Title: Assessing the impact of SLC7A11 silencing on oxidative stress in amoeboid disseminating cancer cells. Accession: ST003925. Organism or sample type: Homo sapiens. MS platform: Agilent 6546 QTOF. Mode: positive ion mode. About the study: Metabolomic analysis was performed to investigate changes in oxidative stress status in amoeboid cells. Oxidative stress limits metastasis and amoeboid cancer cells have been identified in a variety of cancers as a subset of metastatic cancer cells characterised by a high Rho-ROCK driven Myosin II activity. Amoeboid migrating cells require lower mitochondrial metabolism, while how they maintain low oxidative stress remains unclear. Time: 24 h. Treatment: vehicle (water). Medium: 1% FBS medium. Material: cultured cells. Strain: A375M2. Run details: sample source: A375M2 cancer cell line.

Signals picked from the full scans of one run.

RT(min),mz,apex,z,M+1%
10.84,416.083,1.7e4,1,21
10.84,229.153,1.4e4,-,-
10.84,143.081,1.2e4,-,-
10.84,295.095,1.2e4,-,-
10.84,912.532,1.1e4,-,-
10.84,493.039,1.0e4,-,-
10.84,112.111,1.0e4,-,-
10.84,144.064,9.7e3,-,-
10.84,158.026,9.4e3,-,-
10.84,251.101,8.9e3,-,-
10.84,457.069,8.2e3,-,-
10.84,410.077,7.3e3,-,-
10.84,515.020,7.1e3,-,-
10.84,212.036,7.0e3,-,-
10.84,183.148,6.8e3,-,-
10.84,647.020,6.7e3,-,-
10.84,761.992,5.8e3,-,-
10.84,341.099,5.7e3,-,-
10.86,348.236,3.5e4,1,24
10.86,382.101,1.6e4,-,-
10.86,141.101,1.0e4,-,-
10.86,474.288,8.2e3,-,-
10.86,166.046,7.3e3,-,-
10.86,128.070,6.9e3,-,-
10.86,1282.748,6.5e3,1,57
10.86,113.005,6.3e3,-,-
10.86,694.422,6.1e3,-,-
10.86,370.217,6.0e3,-,-
10.86,110.975,5.9e3,-,-
10.87,479.243,2.7e4,1,27
10.87,444.562,2.5e4,3,93
10.87,650.392,2.0e4,2,57
10.87,1287.704,1.7e4,1,57
10.87,644.356,1.5e4,2,54
10.87,644.857,9.0e3,2,44
10.87,440.858,6.8e3,-,-
10.87,707.359,5.8e3,-,-
10.89,663.334,1.6e4,2,65
10.89,689.340,7.2e3,2,86
10.89,700.877,5.7e3,-,-
10.91,450.241,3.6e4,2,37
10.91,489.773,1.8e4,2,40
10.91,447.763,1.6e4,2,41
10.91,260.184,1.4e4,-,-
10.91,877.493,1.2e4,-,-
10.91,439.250,7.7e3,-,-
10.91,711.352,7.4e3,2,69
10.91,640.324,6.0e3,-,-
10.92,672.404,1.6e4,2,61
10.92,481.259,1.6e4,1,26
10.92,705.211,1.2e4,1,37
10.92,961.513,1.0e4,-,-
10.92,1331.731,9.4e3,1,69
10.92,489.256,8.9e3,-,-
10.92,328.112,7.0e3,-,-
10.92,872.535,6.1e3,-,-
10.94,214.926,1.4e4,-,-
10.94,685.347,1.3e4,2,81
10.94,666.369,1.1e4,2,74
10.94,235.094,6.7e3,-,-
10.96,451.909,5.6e3,3,73
10.97,707.360,1.2e4,2,71
10.97,153.101,6.8e3,-,-
10.97,688.379,5.9e3,2,109
10.99,472.255,2.2e4,2,37
10.99,514.264,2.1e4,2,47
10.99,694.417,1.2e4,2,82
10.99,688.385,9.2e3,2,69
10.99,469.776,8.9e3,-,-
10.99,511.786,8.9e3,-,-
10.99,466.584,8.6e3,3,77
10.99,278.210,7.6e3,-,-
10.99,472.595,6.0e3,-,-
10.99,1005.539,5.9e3,-,-
11.01,523.270,1.8e4,-,-
11.01,701.489,1.6e4,1,46
11.01,323.119,1.1e4,-,-
11.01,1375.756,7.7e3,1,71
11.02,471.058,2.4e4,-,-
11.02,318.140,2.4e4,-,-
11.02,416.225,1.7e4,-,-
11.02,493.039,1.4e4,-,-
11.02,169.132,1.0e4,-,-
11.02,144.064,7.3e3,-,-
11.02,729.373,6.8e3,2,81
11.02,481.592,6.6e3,-,-
11.02,515.021,6.4e3,-,-
11.02,374.914,6.2e3,-,-
11.02,518.314,6.1e3,-,-
11.02,509.005,5.8e3,-,-
11.02,325.122,5.7e3,-,-
11.02,194.114,5.6e3,-,-
11.04,488.588,3.8e4,3,66
11.04,101.070,3.5e4,-,-
11.04,115.086,3.2e4,-,-
11.04,295.094,1.8e4,-,-
11.04,112.111,1.2e4,-,-
11.04,229.153,1.2e4,-,-
11.04,113.070,1.2e4,-,-
11.04,716.430,1.1e4,2,77
11.04,183.148,9.9e3,-,-
11.04,125.070,9.5e3,-,-
11.04,646.351,7.7e3,-,-
11.04,1419.781,7.4e3,1,69
11.04,710.394,7.1e3,2,67
11.04,457.069,6.3e3,-,-
11.06,230.047,3.2e4,-,-
11.06,416.084,1.9e4,-,-
11.06,536.277,9.2e3,-,-
11.06,370.096,7.6e3,-,-
11.06,158.026,6.9e3,-,-
11.06,788.423,5.8e3,-,-
11.07,740.921,3.4e4,2,73
11.07,326.130,1.7e4,-,-
11.07,560.267,1.0e4,-,-
11.07,494.267,9.4e3,-,-
11.07,486.936,8.7e3,-,-
11.07,738.439,7.4e3,2,95
11.07,494.282,6.6e3,3,53
11.09,452.223,1.4e4,-,-
11.09,738.445,8.0e3,2,88
11.09,495.934,7.9e3,3,90
11.09,531.299,6.2e3,-,-
11.09,751.385,5.8e3,-,-
11.11,216.122,2.2e4,-,-
11.11,255.132,1.6e4,-,-
11.11,501.610,1.2e4,3,73
11.11,547.956,7.7e3,-,-
11.11,429.233,6.4e3,-,-
11.12,304.210,2.6e4,-,-
11.12,857.458,2.2e4,1,45
11.12,516.285,1.7e4,3,64
11.12,510.609,6.9e3,-,-
11.12,760.456,5.9e3,2,104
11.12,810.439,5.7e3,-,-
11.14,517.938,3.5e4,3,77
11.14,765.412,3.4e4,2,79
11.14,762.934,1.8e4,2,86
11.14,105.953,1.2e4,-,-
11.14,567.295,1.1e4,-,-
11.14,182.189,8.7e3,-,-
11.14,523.263,5.9e3,-,-
11.14,773.397,5.5e3,-,-
11.16,110.008,6.8e3,-,-
11.16,632.786,5.7e3,-,-
11.17,533.303,2.7e4,1,31
11.17,532.613,2.7e4,3,91
11.17,787.424,2.0e4,2,89
11.17,784.946,1.2e4,2,70
11.17,530.961,1.2e4,3,101
11.19,264.897,5.8e3,-,-
11.19,853.460,5.7e3,-,-
11.21,545.637,8.9e3,3,74
11.21,806.962,6.6e3,2,74
11.22,547.289,2.0e4,3,79
11.22,809.437,1.3e4,2,98
11.24,831.450,7.7e3,2,94
11.24,807.459,6.5e3,-,-
11.26,561.964,1.3e4,3,88
11.26,560.311,8.5e3,3,94
11.26,281.173,5.9e3,-,-
11.27,304.152,1.2e4,-,-
11.27,611.320,7.6e3,-,-
11.27,618.271,7.0e3,-,-
11.29,304.210,2.2e4,-,-
11.29,318.140,1.6e4,-,-
11.29,396.894,7.7e3,-,-
11.31,444.256,1.1e4,-,-
11.31,576.639,9.0e3,3,83
11.31,574.987,7.3e3,3,62
11.32,297.086,6.5e3,-,-
11.34,317.191,6.0e3,-,-
11.34,591.315,5.9e3,3,83
11.36,353.114,2.0e4,1,23
11.36,174.057,8.6e3,-,-
11.36,160.042,7.7e3,-,-
11.36,375.096,6.6e3,-,-
11.37,474.267,7.7e3,-,-
11.37,331.106,6.1e3,-,-
11.41,360.199,9.9e3,-,-
11.42,132.080,3.7e4,-,-
11.42,146.059,3.5e4,-,-
11.42,144.080,2.2e4,-,-
11.42,130.064,2.0e4,-,-
11.42,158.083,1.6e4,-,-
11.42,117.057,1.4e4,-,-
11.42,115.053,1.4e4,-,-
11.42,142.064,9.7e3,-,-
11.42,170.059,9.3e3,-,-
11.42,517.309,8.9e3,-,-
11.44,118.064,2.1e4,-,-
11.44,143.072,1.7e4,-,-
11.44,374.106,9.0e3,-,-
11.46,103.955,1.9e4,-,-
11.47,488.246,3.6e4,1,27
11.47,375.039,1.4e4,1,21
11.52,229.139,6.7e3,-,-
11.52,326.867,5.7e3,-,-
11.54,126.127,8.3e3,-,-
11.56,332.125,3.3e4,-,-
11.56,235.073,2.6e4,-,-
11.56,218.046,2.0e4,-,-
11.56,574.029,1.6e4,-,-
11.56,169.096,1.4e4,-,-
11.56,596.009,7.4e3,-,-
11.56,580.045,7.3e3,-,-
11.56,536.081,6.8e3,-,-
11.57,155.080,2.5e4,-,-
11.57,445.360,1.1e4,-,-
11.57,196.915,8.3e3,-,-
11.59,321.129,1.4e4,1,32
11.59,425.298,7.9e3,-,-
11.59,295.068,6.3e3,-,-
11.61,374.915,6.0e3,-,-
11.61,517.309,6.0e3,-,-
11.62,117.056,3.5e4,-,-
11.62,374.106,2.8e4,-,-
11.62,143.072,2.6e4,-,-
11.62,146.095,2.4e4,-,-
11.62,368.098,2.3e4,-,-
11.62,115.053,2.1e4,-,-
11.62,170.059,1.4e4,-,-
11.62,142.064,1.3e4,-,-
11.62,527.022,1.1e4,-,-
11.62,199.070,1.1e4,-,-
11.62,213.071,9.9e3,-,-
11.62,544.052,9.2e3,-,-
11.62,192.100,8.6e3,-,-
11.62,149.058,7.7e3,-,-
11.62,329.155,7.6e3,-,-
11.62,104.056,6.8e3,-,-
11.62,549.005,6.8e3,-,-
11.62,491.053,6.7e3,-,-
11.62,359.107,6.5e3,-,-
11.64,104.049,3.0e4,-,-
11.64,505.041,2.6e4,1,22
11.64,263.137,2.3e4,-,-
11.64,107.048,1.7e4,-,-
11.64,131.048,1.4e4,-,-
11.64,329.078,1.3e4,-,-
11.64,172.074,1.0e4,-,-
11.64,129.069,1.0e4,-,-
11.64,143.080,9.1e3,-,-
11.64,105.044,8.8e3,-,-
11.64,702.985,6.1e3,-,-
11.64,251.124,5.7e3,-,-
11.66,214.927,1.0e4,-,-
11.72,247.103,3.0e4,-,-
11.72,443.187,1.0e4,-,-
11.74,314.126,9.9e3,-,-
11.77,275.104,7.7e3,-,-
11.79,345.186,7.5e3,-,-
11.81,200.142,2.0e4,-,-
11.84,148.111,7.6e3,-,-
11.87,201.100,6.3e3,-,-
11.91,214.926,8.1e3,-,-
11.92,134.070,1.3e4,-,-
11.92,239.087,1.3e4,-,-
11.94,387.101,1.7e4,-,-
11.94,405.111,1.4e4,-,-
11.94,1201.982,8.7e3,1,78
11.96,324.049,2.6e4,-,-
11.96,1201.918,1.4e4,-,-
11.96,1051.933,1.3e4,-,-
11.96,1121.658,1.2e4,-,-
11.96,1121.924,1.2e4,1,58
11.96,1120.594,1.2e4,1,72
11.96,1201.631,1.1e4,-,-
11.96,1051.800,1.1e4,-,-
11.96,1200.205,1.1e4,-,-
11.96,1050.429,1.1e4,-,-
11.96,1200.416,1.1e4,-,-
11.96,1051.867,1.1e4,-,-
11.96,1050.371,1.0e4,-,-
11.96,1051.741,1.0e4,-,-
11.96,1122.000,1.0e4,1,91
11.96,1201.700,9.9e3,-,-
11.96,989.878,9.4e3,-,-
11.96,1294.066,8.8e3,-,-
11.96,1200.133,8.7e3,2,105
11.96,1123.199,8.5e3,-,-
11.96,1122.056,8.1e3,-,-
11.96,1203.204,8.0e3,-,-
11.96,1123.318,7.7e3,-,-
11.96,1292.679,7.6e3,-,-
11.96,1134.919,7.3e3,-,-
11.96,988.524,7.2e3,-,-
11.96,1214.484,7.1e3,-,-
11.96,1053.176,6.9e3,-,-
11.96,1295.990,6.7e3,-,-
11.96,988.579,6.1e3,-,-
11.96,989.936,6.1e3,-,-
11.96,988.645,5.8e3,-,-
11.96,1401.967,5.6e3,-,-
11.97,1201.847,1.8e4,-,-
11.97,1121.725,1.6e4,1,31
11.97,1121.792,1.5e4,1,50
11.97,1121.858,1.5e4,-,-
11.97,1120.258,1.4e4,-,-
11.97,1123.130,1.3e4,-,-
11.97,1120.198,1.2e4,-,-
11.97,1120.463,1.2e4,1,61
11.97,1203.273,1.1e4,-,-
11.97,1050.305,1.1e4,-,-
11.97,1201.774,1.1e4,-,-
11.97,1051.682,1.0e4,-,-
11.97,1123.257,1.0e4,-,-
11.97,1200.350,1.0e4,-,-
11.97,1122.125,9.9e3,-,-
11.97,1201.995,9.8e3,1,69
11.97,1120.523,9.5e3,1,61
11.97,1050.494,9.4e3,-,-
11.97,1203.486,9.3e3,-,-
11.97,1203.559,8.7e3,1,69
11.97,1051.622,8.4e3,-,-
11.97,1120.656,8.4e3,-,-
11.97,1292.450,8.1e3,-,-
11.97,1292.526,8.1e3,-,-
11.97,1051.557,7.9e3,-,-
11.97,1053.117,7.6e3,-,-
11.97,1199.997,7.6e3,2,150
11.97,1200.067,7.5e3,-,-
11.97,1120.059,7.1e3,3,241
11.97,1123.593,7.0e3,-,-
11.97,1123.521,6.7e3,1,102
11.97,1294.299,6.5e3,-,-
11.97,1295.835,6.4e3,-,-
11.97,1054.613,6.4e3,-,-
11.97,1053.239,6.3e3,-,-
11.97,1124.723,6.2e3,-,-
11.97,1202.077,5.8e3,-,-
11.97,1292.618,5.8e3,-,-
11.99,1123.185,1.2e4,-,-
11.99,1124.585,1.1e4,-,-
11.99,1201.564,1.0e4,2,111
11.99,1120.320,1.0e4,-,-
11.99,1121.983,9.2e3,1,98
11.99,1053.058,9.0e3,1,67
11.99,1294.213,8.6e3,-,-
11.99,1292.293,8.5e3,-,-
11.99,1200.057,8.1e3,-,-
11.99,1294.139,7.5e3,-,-
11.99,1293.911,7.5e3,-,-
11.99,1292.756,7.5e3,-,-
11.99,1200.364,7.2e3,-,-
11.99,1050.177,7.2e3,-,-
11.99,1050.560,6.8e3,-,-
11.99,1204.627,6.4e3,-,-
11.99,1123.455,6.3e3,-,-
11.99,1203.641,6.3e3,-,-
11.99,1054.370,6.0e3,-,-
12.01,162.126,3.3e4,-,-
12.01,244.155,2.0e4,-,-
12.01,190.085,1.2e4,-,-
12.01,1128.658,1.1e4,-,-
12.01,335.209,1.0e4,-,-
12.01,345.185,9.0e3,-,-
12.01,1128.596,9.0e3,-,-
12.01,1123.054,8.8e3,3,125
12.01,1058.175,7.1e3,-,-
12.01,1209.492,6.3e3,-,-
12.01,1209.196,6.1e3,-,-
12.01,1130.393,6.0e3,-,-
12.01,1302.224,5.7e3,-,-
12.02,1128.793,9.8e3,-,-
12.02,1129.993,8.8e3,-,-
12.02,1210.698,8.4e3,-,-
12.02,1128.931,7.7e3,1,69
12.02,1209.421,7.6e3,-,-
12.02,1203.422,7.3e3,-,-
12.02,1131.652,7.2e3,-,-
12.02,1128.533,7.0e3,-,-
12.02,1130.325,6.9e3,1,84
12.02,1058.307,6.7e3,-,-
12.02,1131.460,6.7e3,-,-
12.02,1130.259,6.6e3,-,-
12.02,1212.205,6.2e3,-,-
12.02,1212.423,6.1e3,-,-
12.04,1128.731,9.5e3,-,-
12.04,1130.125,9.2e3,-,-
12.04,1130.195,9.2e3,-,-
12.04,1131.389,8.6e3,-,-
12.04,269.134,8.5e3,-,-
12.04,1130.058,8.2e3,-,-
12.04,1058.249,7.9e3,-,-
12.04,1210.712,7.4e3,-,-
12.04,1209.145,7.3e3,-,-
12.04,1210.784,7.0e3,-,-
12.04,1133.522,6.1e3,-,-
12.04,1303.687,6.0e3,-,-
12.04,1215.984,5.6e3,-,-
12.06,1210.925,7.7e3,-,-
12.06,1059.614,6.8e3,-,-
12.06,1209.067,6.7e3,2,90
12.07,1209.211,7.1e3,-,-
12.07,364.147,5.9e3,-,-
12.09,195.111,1.6e4,-,-
12.09,277.113,1.1e4,-,-
12.09,349.179,5.9e3,-,-
12.11,120.080,2.9e4,-,-
